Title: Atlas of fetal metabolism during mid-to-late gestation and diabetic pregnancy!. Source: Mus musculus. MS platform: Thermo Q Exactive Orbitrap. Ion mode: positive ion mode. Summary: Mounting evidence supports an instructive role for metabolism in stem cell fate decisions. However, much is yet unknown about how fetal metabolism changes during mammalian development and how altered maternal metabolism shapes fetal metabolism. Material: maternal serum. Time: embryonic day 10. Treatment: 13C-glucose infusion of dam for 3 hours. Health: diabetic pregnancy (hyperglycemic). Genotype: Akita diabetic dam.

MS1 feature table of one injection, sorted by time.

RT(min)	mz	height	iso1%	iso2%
19.09	251.993	4.1e3	-	-
19.09	138.055	4.0e3	-	-
19.15	418.892	1.8e4	-	-
19.15	213.184	4.2e3	-	-
19.21	235.977	4.6e3	-	-
19.26	212.175	3.9e4	-	-
19.26	212.070	6.1e3	-	-
19.33	212.011	3.3e4	-	-
19.33	212.136	1.1e4	-	-
19.33	421.320	4.7e3	-	-
19.33	101.060	4.6e3	-	-
19.33	432.236	4.1e3	-	-
19.39	212.103	1.9e4	-	-
19.39	102.013	8.1e3	-	-
19.39	148.096	6.6e3	-	-
19.39	216.159	3.9e3	-	-
19.39	240.170	3.7e3	-	-
19.44	177.993	9.7e3	-	-
19.44	300.200	4.7e3	-	-
19.51	122.096	4.4e3	-	-
19.51	138.055	4.2e3	-	-
19.56	215.015	5.6e3	-	-
19.56	152.070	4.7e3	-	-
19.56	198.007	4.2e3	-	-
19.63	212.176	3.5e4	-	-
19.63	287.221	5.0e3	-	-
19.63	173.136	4.5e3	-	-
19.69	173.153	5.3e3	-	-
19.69	188.091	5.2e3	-	-
19.74	200.164	4.8e3	-	-
19.81	131.106	4.9e3	-	-
19.81	188.164	4.3e3	-	-
19.81	100.039	3.9e3	-	-
19.86	212.058	2.9e4	-	-
19.86	117.139	4.6e3	-	-
19.86	314.000	4.5e3	-	-
19.86	213.184	4.1e3	-	-
19.92	200.950	4.3e3	-	-
19.99	257.153	5.0e4	-	-
19.99	120.024	1.7e4	-	-
19.99	321.911	5.9e3	-	-
19.99	223.979	5.5e3	-	-
19.99	224.987	4.2e3	-	-
20.04	275.977	5.8e3	-	-
20.10	437.898	8.4e3	-	-
20.10	278.927	4.2e3	-	-
20.10	275.956	4.2e3	-	-
20.16	212.010	2.9e4	-	-
20.16	212.111	7.2e3	-	-
20.16	126.055	5.3e3	-	-
20.16	242.999	5.1e3	-	-
20.16	538.837	4.9e3	-	-
20.22	296.925	2.0e4	-	-
20.22	359.921	1.3e4	-	-
20.22	259.962	9.8e3	-	-
20.22	240.047	8.3e3	-	-
20.22	201.112	5.6e3	-	-
20.22	216.123	4.9e3	-	-
20.22	118.052	4.4e3	-	-
20.22	195.975	4.4e3	-	-
20.22	450.009	4.4e3	-	-
20.22	319.928	4.0e3	-	-
20.22	161.050	3.5e3	-	-
20.28	171.149	2.1e5	-	-
20.28	212.062	3.7e4	-	-
20.28	249.980	4.4e3	-	-
20.28	180.964	4.0e3	-	-
20.34	282.924	6.8e3	-	-
20.34	179.990	4.4e3	-	-
20.40	212.105	2.6e4	-	-
20.40	374.902	1.9e4	-	-
20.40	176.128	3.9e3	-	-
20.40	313.954	3.8e3	-	-
20.40	218.895	3.4e3	-	-
20.46	198.000	3.7e4	-	-
20.46	212.058	2.4e4	-	-
20.46	188.091	4.9e3	-	-
20.46	459.906	4.5e3	-	-
20.46	101.071	4.2e3	-	-
20.46	210.061	4.1e3	-	-
20.52	180.002	8.6e3	-	-
20.58	212.174	2.9e4	-	-
20.58	201.972	7.5e3	-	-
20.58	299.955	5.1e3	-	-
20.58	216.159	3.8e3	-	-
20.64	150.026	4.7e3	-	-
20.64	284.294	4.3e3	-	-
20.64	198.112	3.7e3	-	-
20.69	274.958	7.5e3	-	-
20.69	405.933	4.5e3	-	-
20.69	188.164	4.3e3	-	-
20.75	212.074	1.1e4	-	-
20.75	453.901	5.7e3	-	-
20.75	213.184	4.4e3	-	-
20.75	94.065	4.1e3	-	-
20.81	198.961	1.1e4	-	-
20.81	303.951	4.2e3	-	-
20.81	152.070	3.6e3	-	-
20.87	163.029	2.0e4	-	-
20.87	360.901	4.9e3	-	-
20.87	116.107	4.6e3	-	-
20.87	313.954	4.0e3	-	-
20.93	257.967	8.1e3	-	-
20.93	147.101	6.6e3	-	-
20.93	298.921	4.1e3	-	-
20.93	400.881	4.0e3	-	-
20.99	250.993	4.4e4	-	-
20.99	251.977	2.5e4	-	-
20.99	294.024	9.0e3	-	-
20.99	235.977	4.2e3	-	-
21.05	203.006	1.7e4	-	-
21.05	277.957	1.5e4	-	-
21.05	199.980	1.2e4	-	-
21.05	212.180	1.1e4	-	-
21.05	280.983	6.6e3	-	-
21.05	126.054	5.5e3	-	-
21.05	251.993	5.5e3	-	-
21.05	140.017	3.8e3	-	-
21.10	185.077	4.4e3	-	-
21.10	106.972	4.3e3	-	-
21.10	275.956	4.2e3	-	-
21.10	205.118	4.1e3	-	-
21.10	178.993	4.0e3	-	-
21.10	137.025	3.8e3	-	-
21.16	222.946	8.1e3	-	-
21.16	95.061	4.4e3	-	-
21.22	174.013	7.9e3	-	-
21.22	258.928	7.0e3	-	-
21.22	212.068	6.6e3	-	-
21.22	215.102	5.4e3	-	-
21.22	159.101	5.2e3	-	-
21.22	138.055	4.0e3	-	-
21.28	212.063	3.4e4	-	-
21.28	126.054	5.9e3	-	-
21.34	212.090	5.5e4	-	-
21.34	199.996	3.3e4	-	-
21.34	142.005	2.1e4	-	-
21.34	100.025	1.2e4	-	-
21.34	176.128	4.0e3	-	-
21.40	300.922	1.2e4	-	-
21.40	196.966	1.2e4	-	-
21.40	139.075	5.1e3	-	-
21.46	212.013	3.7e4	-	-
21.46	188.175	2.3e4	-	-
21.46	111.081	6.2e3	-	-
21.46	150.120	6.0e3	-	-
21.46	169.085	5.4e3	-	-
21.46	110.060	3.7e3	-	-
21.51	197.016	8.9e4	-	-
21.51	212.086	3.7e4	-	-
21.51	178.968	1.5e4	-	-
21.51	216.047	1.4e4	-	-
21.51	165.070	1.1e4	-	-
21.51	242.157	6.3e3	-	-
21.51	118.006	5.8e3	-	-
21.51	218.182	5.7e3	-	-
21.51	397.905	5.4e3	-	-
21.51	187.096	5.3e3	-	-
21.51	171.088	5.1e3	-	-
21.51	200.996	4.6e3	-	-
21.51	159.007	4.4e3	-	-
21.51	272.258	4.1e3	-	-
21.51	303.951	4.0e3	-	-
21.58	212.060	4.3e4	-	-
21.58	245.019	1.3e4	-	-
21.58	212.136	1.0e4	-	-
21.58	229.154	6.2e3	-	-
21.58	450.009	4.6e3	-	-
21.63	212.177	4.3e4	-	-
21.63	201.123	5.3e3	-	-
21.69	233.967	2.2e4	-	-
21.69	212.080	1.5e4	-	-
21.69	282.972	1.3e4	-	-
21.69	162.070	1.2e4	-	-
21.69	155.990	8.6e3	-	-
21.69	140.017	4.2e3	-	-
21.69	199.014	4.1e3	-	-
21.75	273.959	5.7e4	-	-
21.75	212.125	3.2e4	-	-
21.75	221.016	8.5e3	-	-
21.75	347.980	6.0e3	-	-
21.75	191.027	5.3e3	-	-
21.75	404.937	5.2e3	-	-
21.75	155.981	4.5e3	-	-
21.75	358.887	4.3e3	-	-
21.81	274.943	1.8e4	-	-
21.81	129.091	9.0e3	-	-
21.81	143.070	5.5e3	-	-
21.81	171.172	5.1e3	-	-
21.81	219.971	5.1e3	-	-
21.81	352.937	5.0e3	-	-
21.81	224.987	4.9e3	-	-
21.81	118.120	4.7e3	-	-
21.81	227.017	4.1e3	-	-
21.81	179.990	3.7e3	-	-
21.92	119.040	1.3e5	-	-
21.92	346.981	3.4e4	-	-
21.92	145.018	2.2e4	-	-
21.92	419.914	6.5e3	-	-
21.92	81.017	6.1e3	-	-
